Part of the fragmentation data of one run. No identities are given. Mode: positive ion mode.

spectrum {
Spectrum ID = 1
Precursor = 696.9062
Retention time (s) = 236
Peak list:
[133.087, 100]
[89.061, 67]
[481.267, 46]
[525.300, 45]
[177.114, 44]
[437.240, 42]
[393.216, 38]
[349.186, 35]
[569.322, 27]
[305.161, 22]
[261.132, 22]
[131.070, 18]
[155.073, 17]
[375.201, 17]
[287.152, 16]
[526.302, 16]
[217.108, 15]
[243.128, 14]
[175.099, 13]
[87.046, 13]
[137.059, 12]
[283.179, 12]
[331.185, 12]
[144.079, 12]
[239.151, 12]
[463.268, 11]
[201.112, 10]
[173.083, 10]
[394.215, 10]
[527.301, 10]
[419.231, 10]
[371.225, 9]
[482.288, 9]
[565.291, 9]
}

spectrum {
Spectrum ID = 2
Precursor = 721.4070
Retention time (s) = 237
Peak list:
[721.399, 100]
[718.391, 23]
[718.895, 18]
[719.391, 10]
[133.087, 8]
[437.242, 4]
[89.061, 4]
[177.115, 3]
[481.271, 3]
[719.897, 3]
[393.212, 2]
[305.163, 2]
[349.188, 2]
[525.294, 2]
[331.177, 2]
[261.131, 2]
[419.227, 1]
[569.318, 1]
[438.247, 1]
[696.376, 1]
[327.202, 1]
[95.050, 1]
[90.065, 1]
[287.150, 1]
[565.291, 1]
[87.044, 1]
[265.135, 1]
[609.317, 1]
[155.071, 1]
[265.164, 1]
[144.078, 1]
[180.104, 1]
[433.207, 1]
[243.127, 1]
[570.332, 1]
[111.043, 1]
}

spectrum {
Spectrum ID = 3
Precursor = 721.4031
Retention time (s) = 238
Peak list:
[721.399, 100]
[718.392, 27]
[718.893, 18]
[719.392, 11]
[133.087, 8]
[437.242, 6]
[525.295, 4]
[719.892, 4]
[481.271, 4]
[569.323, 3]
[89.060, 3]
[177.116, 3]
[305.163, 2]
[155.074, 2]
[393.212, 2]
[349.188, 2]
[438.249, 2]
[261.134, 1]
[217.108, 1]
[166.092, 1]
[331.180, 1]
[697.372, 1]
[657.376, 1]
[157.086, 1]
[613.353, 1]
[243.127, 1]
[350.196, 1]
[283.177, 1]
[199.098, 1]
[287.155, 1]
[221.137, 1]
[526.293, 1]
[173.084, 1]
}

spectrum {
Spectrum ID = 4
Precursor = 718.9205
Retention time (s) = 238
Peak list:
[133.088, 100]
[177.114, 62]
[481.269, 44]
[437.241, 41]
[89.062, 41]
[349.188, 36]
[525.294, 35]
[393.215, 30]
[305.162, 24]
[331.175, 23]
[438.247, 17]
[569.320, 16]
[463.263, 16]
[482.275, 15]
[155.072, 15]
[87.046, 14]
[137.061, 14]
[243.124, 13]
[239.146, 12]
[131.071, 11]
[371.233, 11]
[144.080, 11]
[261.133, 11]
[697.379, 10]
[565.288, 9]
[419.236, 9]
[526.298, 9]
[394.219, 9]
[287.150, 8]
}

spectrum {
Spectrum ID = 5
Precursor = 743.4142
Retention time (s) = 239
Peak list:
[743.412, 100]
[180.105, 68]
[303.173, 67]
[740.405, 27]
[740.906, 16]
[304.179, 10]
[741.405, 8]
[133.087, 8]
[317.119, 7]
[181.108, 6]
[442.201, 6]
[741.910, 4]
[481.267, 4]
[393.214, 4]
[437.241, 4]
[89.060, 3]
[525.298, 3]
[124.078, 3]
[305.115, 3]
[177.114, 2]
}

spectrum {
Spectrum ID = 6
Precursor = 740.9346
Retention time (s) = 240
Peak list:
[180.104, 100]
[303.175, 69]
[133.087, 26]
[317.117, 18]
[89.060, 17]
[304.175, 15]
[177.114, 14]
[181.108, 9]
[442.209, 9]
[349.184, 8]
[525.296, 8]
[393.217, 7]
[155.072, 5]
[481.262, 5]
[375.207, 5]
[437.242, 5]
[283.181, 4]
[438.248, 4]
[569.310, 4]
[305.163, 4]
[137.061, 4]
[239.147, 3]
[87.045, 3]
[134.091, 3]
}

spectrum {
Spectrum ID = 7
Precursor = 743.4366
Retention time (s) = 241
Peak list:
[180.104, 100]
[303.174, 85]
[740.406, 24]
[133.087, 22]
[317.118, 16]
[89.061, 15]
[740.903, 15]
[741.408, 13]
[304.176, 13]
[177.114, 11]
[181.108, 8]
[124.078, 6]
[437.239, 5]
[113.061, 4]
[442.211, 4]
[393.213, 4]
[87.044, 4]
[111.047, 3]
[155.072, 3]
[261.131, 3]
[305.161, 3]
[175.098, 3]
}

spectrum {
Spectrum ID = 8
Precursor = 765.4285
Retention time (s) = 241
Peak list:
[765.426, 100]
[762.415, 25]
[762.920, 17]
[133.087, 11]
[763.425, 10]
[437.243, 5]
[349.185, 5]
[89.062, 4]
[481.266, 4]
[763.913, 4]
[177.115, 3]
[569.322, 3]
[393.216, 3]
[525.293, 3]
[375.206, 3]
[137.063, 2]
[740.401, 2]
[305.162, 2]
[131.071, 2]
[464.181, 1]
}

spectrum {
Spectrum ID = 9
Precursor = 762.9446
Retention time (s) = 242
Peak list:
[133.087, 100]
[89.062, 64]
[177.114, 35]
[481.271, 35]
[87.044, 31]
[437.240, 28]
[303.173, 27]
[305.163, 25]
[243.126, 23]
[569.330, 21]
[371.231, 20]
[463.261, 19]
[526.316, 19]
[175.097, 19]
[419.238, 18]
[525.294, 18]
[157.087, 18]
[287.154, 16]
}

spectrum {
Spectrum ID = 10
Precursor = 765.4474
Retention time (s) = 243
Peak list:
[133.088, 100]
[762.426, 58]
[762.923, 41]
[177.113, 32]
[89.061, 30]
[221.142, 21]
[137.061, 20]
[155.068, 14]
[763.412, 14]
[481.268, 14]
[87.043, 13]
}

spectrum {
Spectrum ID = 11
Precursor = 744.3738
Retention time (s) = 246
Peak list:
[180.104, 100]
[303.175, 82]
[304.178, 17]
[317.119, 11]
[181.109, 11]
[442.206, 7]
[124.077, 6]
[443.207, 4]
[301.166, 4]
}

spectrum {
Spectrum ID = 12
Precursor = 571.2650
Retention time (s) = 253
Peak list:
[317.118, 100]
[299.108, 23]
[130.069, 17]
[318.122, 16]
[412.331, 8]
[300.115, 6]
[305.116, 4]
[442.190, 3]
[138.088, 3]
}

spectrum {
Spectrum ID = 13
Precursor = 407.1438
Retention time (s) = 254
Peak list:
[286.031, 100]
[288.028, 33]
[318.056, 28]
[258.035, 18]
[287.034, 15]
[260.033, 6]
[259.042, 5]
[320.053, 4]
[319.062, 4]
[289.031, 4]
[364.099, 4]
}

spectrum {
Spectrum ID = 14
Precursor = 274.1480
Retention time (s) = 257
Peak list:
[189.058, 100]
[257.097, 39]
[161.063, 28]
[123.046, 27]
[229.101, 23]
[147.045, 19]
[115.057, 19]
[274.149, 18]
[143.052, 15]
[133.068, 13]
[171.047, 11]
[201.104, 10]
[258.098, 6]
[152.106, 5]
[151.098, 5]
[186.081, 5]
[122.063, 5]
[105.072, 4]
[189.103, 4]
[99.987, 4]
[190.059, 3]
[112.077, 3]
[173.107, 3]
[124.049, 3]
[91.056, 3]
}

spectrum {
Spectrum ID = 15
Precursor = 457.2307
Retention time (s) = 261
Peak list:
[199.089, 100]
[443.180, 64]
[444.178, 31]
[282.127, 28]
}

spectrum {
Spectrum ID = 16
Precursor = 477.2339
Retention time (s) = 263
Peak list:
[461.190, 100]
[462.193, 31]
[460.207, 23]
[443.178, 13]
[199.091, 6]
[463.198, 5]
}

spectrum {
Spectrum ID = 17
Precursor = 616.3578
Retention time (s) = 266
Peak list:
[540.015, 100]
[133.087, 96]
[616.360, 80]
[177.115, 78]
[89.061, 76]
[124.083, 58]
[558.024, 53]
[477.995, 45]
[393.980, 38]
[614.683, 29]
[614.347, 28]
[476.000, 28]
[144.080, 24]
[455.997, 24]
[614.012, 22]
[146.100, 22]
[415.981, 19]
[413.985, 17]
[122.064, 17]
[155.106, 16]
[166.092, 16]
[111.073, 15]
[457.982, 14]
[269.936, 14]
[221.139, 14]
[102.068, 14]
[178.114, 13]
[232.133, 13]
[613.338, 13]
}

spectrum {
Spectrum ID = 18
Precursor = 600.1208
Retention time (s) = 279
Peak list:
[133.088, 100]
[124.083, 67]
[89.061, 52]
[177.116, 40]
[102.070, 36]
[144.080, 23]
[146.097, 22]
[73.030, 21]
[155.102, 19]
[87.047, 18]
[221.141, 16]
[80.055, 14]
[166.092, 10]
[131.072, 10]
[232.135, 9]
[134.089, 8]
[178.121, 8]
[598.344, 8]
[111.075, 8]
[188.107, 8]
[137.066, 7]
[190.123, 7]
[182.062, 7]
[210.121, 7]
[174.078, 6]
[175.099, 5]
[525.290, 4]
[598.588, 4]
[277.102, 4]
[168.109, 4]
[218.106, 4]
[569.344, 4]
}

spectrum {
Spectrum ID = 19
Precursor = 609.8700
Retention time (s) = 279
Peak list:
[133.088, 100]
[89.061, 57]
[124.083, 49]
[177.115, 42]
[102.070, 30]
[146.096, 28]
[80.057, 18]
[73.030, 17]
[221.142, 14]
[87.046, 13]
[58.044, 13]
[155.101, 13]
[144.080, 10]
[166.095, 10]
[134.093, 9]
[168.109, 7]
[525.296, 6]
[188.105, 5]
[175.102, 5]
[111.074, 5]
[117.095, 4]
[429.219, 4]
[411.208, 4]
[137.068, 4]
[115.079, 4]
[142.095, 4]
[481.273, 4]
[131.067, 4]
[232.130, 4]
[437.244, 3]
[251.088, 3]
}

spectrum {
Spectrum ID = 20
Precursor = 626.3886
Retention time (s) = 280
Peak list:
[623.043, 100]
[133.088, 39]
[624.046, 23]
[89.061, 18]
[177.116, 16]
[144.080, 12]
[124.083, 11]
[102.069, 10]
[541.018, 8]
[166.094, 8]
[146.098, 8]
[221.142, 6]
[80.056, 5]
[188.105, 5]
[559.028, 4]
[87.046, 4]
[155.103, 4]
[168.111, 4]
[479.000, 4]
[540.015, 3]
}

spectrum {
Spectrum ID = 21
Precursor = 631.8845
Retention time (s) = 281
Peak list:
[133.088, 100]
[89.061, 43]
[177.115, 40]
[124.083, 32]
[102.069, 27]
[144.079, 23]
[166.093, 20]
[146.096, 18]
[155.103, 10]
[221.144, 10]
[188.107, 9]
[80.056, 9]
[87.047, 9]
[131.072, 8]
[168.109, 8]
[175.099, 8]
[58.045, 7]
[210.117, 6]
[190.123, 6]
[134.091, 5]
[90.066, 5]
[73.030, 4]
[178.118, 4]
[613.349, 4]
[393.221, 4]
[139.054, 4]
[117.091, 4]
[232.135, 3]
[349.185, 3]
}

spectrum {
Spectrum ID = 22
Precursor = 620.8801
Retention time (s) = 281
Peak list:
[540.016, 100]
[477.999, 35]
[558.026, 32]
[476.003, 21]
[393.978, 17]
[133.088, 16]
[455.996, 16]
[413.985, 13]
[415.979, 13]
[89.062, 11]
[541.019, 10]
[351.967, 9]
[331.960, 8]
[124.082, 7]
[177.117, 7]
[457.992, 6]
[102.070, 5]
[289.948, 5]
[353.964, 5]
[559.030, 4]
[373.970, 3]
[80.057, 3]
[333.956, 3]
[146.095, 3]
}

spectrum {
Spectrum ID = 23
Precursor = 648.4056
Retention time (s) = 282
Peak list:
[133.089, 100]
[177.116, 51]
[89.062, 44]
[124.083, 36]
[102.070, 27]
[166.094, 25]
[144.080, 25]
[146.095, 18]
[188.108, 15]
[221.144, 14]
[155.101, 13]
[80.057, 12]
[210.120, 11]
[73.030, 10]
[87.046, 10]
[168.109, 7]
[134.093, 7]
[175.096, 6]
[349.191, 6]
[437.243, 6]
[613.352, 6]
[481.268, 5]
[58.045, 5]
[393.219, 5]
[117.093, 4]
[90.064, 4]
[287.152, 4]
[569.328, 4]
[639.370, 4]
[525.299, 4]
[265.170, 4]
[131.068, 4]
[199.131, 4]
[232.133, 4]
[111.075, 4]
[178.119, 4]
}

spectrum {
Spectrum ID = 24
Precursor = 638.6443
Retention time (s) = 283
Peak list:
[133.088, 100]
[89.062, 67]
[177.116, 63]
[124.084, 50]
[102.070, 42]
[144.079, 35]
[166.094, 25]
[221.145, 23]
[146.098, 22]
[155.103, 16]
[80.056, 14]
[190.125, 12]
[73.028, 11]
[188.107, 11]
[481.275, 10]
[168.110, 10]
[174.075, 9]
[613.359, 8]
[134.091, 8]
[131.074, 8]
[525.295, 8]
[178.120, 8]
[437.249, 7]
[87.045, 6]
[157.087, 6]
[175.098, 6]
[507.287, 6]
[159.105, 5]
[243.126, 5]
[210.130, 5]
[569.313, 5]
[349.190, 5]
[117.097, 4]
[113.059, 4]
}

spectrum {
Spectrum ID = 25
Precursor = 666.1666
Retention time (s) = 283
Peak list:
[133.089, 100]
[89.062, 57]
[124.083, 45]
[177.116, 44]
[102.070, 39]
[146.096, 24]
[155.102, 15]
[144.080, 14]
[87.046, 13]
[80.056, 13]
[221.144, 11]
[188.107, 9]
[166.094, 9]
[168.111, 8]
[73.031, 8]
[134.093, 7]
[175.099, 6]
[58.044, 5]
[131.073, 5]
[111.075, 5]
[117.094, 5]
[178.120, 5]
[199.128, 4]
[437.247, 4]
[159.105, 3]
[113.063, 3]
[115.078, 3]
}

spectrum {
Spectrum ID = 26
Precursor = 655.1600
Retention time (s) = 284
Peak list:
[133.088, 100]
[102.070, 47]
[89.061, 45]
[177.115, 40]
[124.083, 40]
[146.096, 17]
[155.103, 15]
[80.057, 14]
[73.031, 13]
[166.094, 11]
[221.143, 9]
[87.046, 8]
[134.093, 7]
[144.079, 7]
[188.107, 6]
[168.109, 5]
[175.100, 5]
[210.120, 5]
[131.072, 4]
[58.044, 4]
[117.094, 4]
[178.118, 4]
[199.129, 3]
}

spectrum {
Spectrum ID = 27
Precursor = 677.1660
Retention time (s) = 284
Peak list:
[133.089, 100]
[177.115, 50]
[89.062, 44]
[124.083, 41]
[102.069, 32]
[146.097, 25]
[155.103, 18]
[80.057, 16]
[144.079, 14]
[221.143, 13]
[87.046, 12]
[166.093, 11]
[188.107, 10]
[73.031, 7]
[134.092, 7]
[168.110, 7]
[131.072, 6]
[210.121, 5]
[199.130, 5]
[111.076, 4]
[175.098, 4]
[178.119, 4]
[117.093, 4]
[174.077, 3]
[675.638, 3]
[113.062, 3]
}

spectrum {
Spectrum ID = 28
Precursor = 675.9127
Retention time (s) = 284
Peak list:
[133.089, 100]
[89.062, 50]
[177.116, 45]
[124.083, 38]
[102.070, 34]
[146.096, 22]
[144.080, 14]
[80.056, 14]
[155.101, 14]
[166.093, 10]
[221.142, 9]
[87.046, 9]
[73.030, 8]
[188.107, 8]
[134.091, 8]
[131.072, 6]
[168.110, 6]
[210.122, 5]
[199.130, 5]
[265.168, 4]
[117.094, 4]
[178.119, 4]
[111.075, 4]
[175.098, 4]
[232.133, 3]
[159.104, 3]
[58.044, 3]
[115.077, 3]
[254.150, 3]
}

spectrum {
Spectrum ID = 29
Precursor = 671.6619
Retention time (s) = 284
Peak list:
[133.088, 100]
[177.115, 49]
[89.062, 42]
[102.070, 35]
[124.083, 34]
[144.080, 29]
[146.096, 21]
[166.094, 21]
[188.107, 20]
[221.142, 15]
[80.056, 14]
[87.046, 10]
[155.104, 10]
[73.029, 8]
[210.118, 8]
[168.110, 7]
[137.067, 7]
[393.217, 6]
[232.136, 6]
[657.382, 5]
[111.075, 5]
[481.272, 5]
[117.092, 5]
[175.099, 5]
[190.128, 5]
[199.129, 5]
[58.044, 5]
[131.074, 5]
[525.300, 4]
[613.352, 4]
[134.091, 4]
[437.252, 4]
[283.178, 4]
[331.183, 4]
[569.329, 4]
[254.147, 4]
}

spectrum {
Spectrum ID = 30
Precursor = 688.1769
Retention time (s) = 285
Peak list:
[133.088, 100]
[89.061, 53]
[177.115, 43]
[124.082, 40]
[102.069, 39]
[146.096, 25]
[144.079, 16]
[80.056, 14]
[155.102, 14]
[73.030, 13]
[87.046, 12]
[221.142, 12]
[166.092, 11]
[168.109, 7]
[111.074, 6]
[131.072, 5]
[134.091, 5]
[117.092, 5]
[188.107, 4]
[175.098, 4]
[113.061, 4]
[210.120, 4]
[190.124, 4]
[178.118, 4]
[58.044, 4]
[199.128, 4]
[159.105, 4]
[232.133, 3]
[283.181, 3]
[137.066, 3]
}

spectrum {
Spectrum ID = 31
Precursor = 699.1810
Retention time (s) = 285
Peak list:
[133.088, 100]
[177.115, 48]
[89.061, 47]
[124.082, 36]
[102.069, 30]
[146.096, 25]
[144.079, 18]
[155.102, 15]
[221.142, 13]
[166.093, 13]
[80.056, 11]
[87.046, 9]
[188.106, 9]
[134.091, 8]
[168.109, 7]
[73.030, 7]
[131.072, 7]
[210.119, 6]
[175.099, 6]
[117.093, 5]
[232.135, 4]
[199.128, 4]
[178.118, 4]
[113.062, 4]
[265.167, 3]
[159.104, 3]
[697.648, 3]
[58.044, 3]
}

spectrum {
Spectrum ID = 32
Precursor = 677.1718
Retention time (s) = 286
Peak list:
[133.088, 100]
[89.061, 56]
[177.115, 46]
[102.069, 43]
[124.082, 41]
[146.096, 27]
[144.079, 19]
[80.056, 17]
[155.103, 12]
[168.108, 11]
[166.092, 11]
[73.030, 10]
[221.143, 8]
[134.092, 8]
[188.107, 7]
[117.092, 7]
[111.073, 6]
[87.046, 6]
[196.090, 5]
[175.096, 5]
[113.062, 5]
[159.107, 5]
[210.119, 5]
[131.069, 5]
[199.128, 4]
[331.180, 4]
[265.166, 4]
[90.066, 4]
[657.378, 4]
[58.044, 3]
[232.135, 3]
}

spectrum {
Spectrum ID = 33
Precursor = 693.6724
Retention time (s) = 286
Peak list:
[133.088, 100]
[89.061, 60]
[177.115, 54]
[144.080, 41]
[124.082, 39]
[102.070, 33]
[166.093, 23]
[146.097, 20]
[188.107, 16]
[221.141, 16]
[155.101, 15]
[168.109, 12]
[87.046, 12]
[210.120, 10]
[175.099, 9]
[232.133, 9]
[178.119, 9]
[131.072, 9]
[80.057, 8]
[73.031, 8]
[613.355, 8]
[117.093, 7]
[569.321, 6]
[134.090, 6]
[525.298, 6]
[657.369, 6]
[437.247, 5]
[283.179, 5]
[113.062, 5]
[331.178, 5]
[199.099, 5]
[287.150, 5]
[265.169, 4]
[243.127, 4]
}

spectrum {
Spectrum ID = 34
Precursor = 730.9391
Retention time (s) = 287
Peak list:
[133.088, 100]
[177.115, 46]
[124.082, 42]
[89.061, 39]
[102.069, 28]
[146.096, 24]
[144.079, 17]
[221.141, 14]
[166.093, 13]
[155.101, 13]
[80.056, 11]
[87.046, 11]
[188.107, 9]
[168.109, 9]
[131.071, 7]
[73.030, 6]
[210.119, 6]
[175.098, 6]
[134.090, 6]
[232.134, 5]
[178.119, 4]
[199.128, 4]
[111.075, 4]
[254.146, 4]
[117.093, 4]
[159.104, 3]
[113.061, 3]
[265.167, 3]
}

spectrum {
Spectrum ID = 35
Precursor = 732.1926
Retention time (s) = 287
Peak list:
[133.088, 100]
[177.115, 54]
[124.083, 45]
[89.061, 44]
[102.069, 30]
[146.096, 26]
[155.101, 17]
[144.079, 15]
[221.141, 13]
[166.093, 11]
[80.056, 11]
[87.045, 9]
[73.030, 8]
[131.071, 7]
[168.110, 7]
[134.090, 6]
[175.097, 6]
[188.106, 6]
[117.092, 6]
[199.128, 6]
[210.119, 5]
[232.134, 4]
[178.119, 4]
[111.074, 4]
[265.169, 4]
[730.668, 3]
[159.104, 3]
[254.146, 3]
}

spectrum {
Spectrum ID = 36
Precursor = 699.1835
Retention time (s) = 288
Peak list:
[133.088, 100]
[89.061, 55]
[177.114, 49]
[124.082, 41]
[102.069, 33]
[146.095, 24]
[155.102, 16]
[144.080, 15]
[166.092, 11]
[168.110, 11]
[221.142, 9]
[131.072, 9]
[73.030, 9]
[87.047, 7]
[199.129, 7]
[80.056, 7]
[175.096, 6]
[174.074, 6]
[117.091, 6]
[113.059, 5]
[210.120, 5]
[212.136, 5]
[251.082, 5]
[188.107, 5]
[58.044, 5]
[134.092, 5]
[115.076, 5]
[196.090, 5]
[107.071, 4]
[697.395, 4]
[111.072, 4]
[218.100, 4]
[190.125, 3]
[178.114, 3]
}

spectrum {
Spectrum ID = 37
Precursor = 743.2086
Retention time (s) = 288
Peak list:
[133.088, 100]
[89.061, 52]
[177.114, 44]
[124.082, 32]
[102.069, 32]
[146.095, 22]
[221.141, 13]
[155.101, 12]
[144.079, 12]
[80.056, 11]
[87.046, 10]
[166.092, 9]
[73.030, 8]
[188.106, 7]
[168.109, 7]
[131.071, 6]
[175.096, 6]
[134.091, 5]
[117.092, 5]
[111.075, 4]
[199.129, 4]
[210.118, 4]
[178.118, 4]
[741.678, 4]
[232.133, 4]
[58.044, 3]
[113.060, 3]
}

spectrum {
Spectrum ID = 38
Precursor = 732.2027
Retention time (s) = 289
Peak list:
[133.087, 100]
[89.061, 49]
[177.114, 42]
[124.082, 39]
[102.069, 36]
[146.095, 27]
[144.079, 18]
[155.102, 13]
[87.046, 12]
[80.056, 11]
[221.142, 11]
[166.092, 9]
[73.030, 8]
[199.128, 7]
[188.104, 7]
[168.110, 7]
[117.092, 6]
[134.091, 5]
[175.095, 5]
[131.073, 5]
[111.075, 5]
[178.117, 4]
[190.122, 4]
[265.171, 3]
[58.044, 3]
[701.402, 3]
[730.417, 3]
}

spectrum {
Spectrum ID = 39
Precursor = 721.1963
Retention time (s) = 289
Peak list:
[133.087, 100]
[89.061, 63]
[177.115, 48]
[124.082, 48]
[146.095, 37]
[102.068, 25]
[155.101, 17]
[144.080, 16]
[221.143, 15]
[80.056, 15]
[175.094, 11]
[87.046, 10]
[117.093, 10]
[166.094, 9]
[188.104, 8]
[131.071, 7]
[210.116, 7]
[196.090, 6]
[111.075, 6]
[134.088, 6]
[199.129, 5]
[73.032, 5]
[232.132, 5]
[168.109, 5]
[701.402, 5]
[137.065, 5]
[190.121, 4]
[309.191, 4]
[719.665, 4]
[142.095, 4]
[207.057, 4]
[240.115, 4]
[265.170, 4]
[90.065, 4]
[115.078, 3]
[394.215, 3]
}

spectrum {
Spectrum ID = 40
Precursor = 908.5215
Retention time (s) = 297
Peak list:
[133.082, 100]
[177.107, 48]
[89.057, 36]
[124.077, 34]
[102.064, 23]
[146.090, 23]
[221.133, 17]
[155.095, 15]
[144.073, 12]
[166.086, 11]
[87.042, 11]
[188.098, 9]
[175.090, 9]
[168.102, 9]
[199.119, 7]
[134.085, 7]
[265.156, 6]
[117.088, 6]
[131.066, 6]
[210.110, 5]
[232.122, 5]
[190.115, 5]
[80.051, 5]
[219.114, 4]
[309.182, 4]
[113.057, 4]
[178.110, 4]
[254.136, 4]
[73.027, 4]
[159.096, 3]
[906.739, 3]
}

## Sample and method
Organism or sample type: Homo sapiens
Mass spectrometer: impact
Study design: Fecal samples from patients with Crohn's disease or ulcerative colitis who underwent surgery (ileocolonic resection or colectomy) were profiled by untargeted LC-MS/MS. The design allows comparison of the two inflammatory bowel disease groups.
Treatment: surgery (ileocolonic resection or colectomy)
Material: feces
Clinical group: ulcerative colitis
Data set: SEED Grants - IBD Fecal
